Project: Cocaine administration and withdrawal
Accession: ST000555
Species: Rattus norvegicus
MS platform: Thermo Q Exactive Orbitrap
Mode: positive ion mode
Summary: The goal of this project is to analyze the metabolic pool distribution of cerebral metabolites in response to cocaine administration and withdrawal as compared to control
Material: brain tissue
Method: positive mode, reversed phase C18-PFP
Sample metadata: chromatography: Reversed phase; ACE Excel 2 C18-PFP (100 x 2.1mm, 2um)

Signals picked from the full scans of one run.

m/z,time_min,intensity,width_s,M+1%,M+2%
995.3,4.14,4.8e4,3,-,-
812.8,4.14,4.7e4,3,-,-
899.0,4.14,4.3e4,2,86,-
819.1,4.14,4.3e4,3,-,-
208.1,4.14,4.3e4,9,-,-
886.9,4.14,4.2e4,2,-,-
635.0,4.14,4.1e4,2,-,-
418.0,4.14,3.9e4,2,27,-
835.0,4.14,3.7e4,4,-,-
645.9,4.14,3.2e4,2,33,-
278.0,4.14,3.2e4,2,-,-
884.7,4.14,2.9e4,5,-,-
295.2,4.14,2.8e4,4,-,-
839.5,4.14,2.8e4,5,-,-
882.0,4.15,6.3e4,4,50,26
894.8,4.15,5.9e4,2,54,-
901.3,4.15,4.0e4,4,-,-
917.8,4.15,3.8e4,4,61,-
840.2,4.15,3.7e4,4,-,-
331.2,4.15,3.6e4,7,-,-
899.3,4.15,3.4e4,4,-,-
892.1,4.15,3.4e4,5,83,-
796.4,4.15,2.7e4,2,78,-
891.5,4.15,2.7e4,5,-,-
845.1,4.16,3.2e4,4,-,-
964.7,4.16,3.0e4,4,-,-
665.4,4.17,9.4e4,2,-,-
444.2,4.17,5.5e4,1,44,-
438.4,4.17,3.9e4,2,-,-
729.9,4.17,3.6e4,3,-,-
963.8,4.17,3.1e4,4,-,-
962.7,4.17,2.7e4,3,-,-
942.6,4.17,9.5e4,3,-,-
666.1,4.17,7.8e4,3,16,-
451.4,4.17,5.0e4,2,-,-
433.0,4.17,3.0e4,2,-,-
810.9,4.18,1.3e5,2,-,-
173.0,4.18,8.7e4,46,-,-
346.2,4.18,6.1e4,2,-,-
347.3,4.18,3.8e4,3,-,-
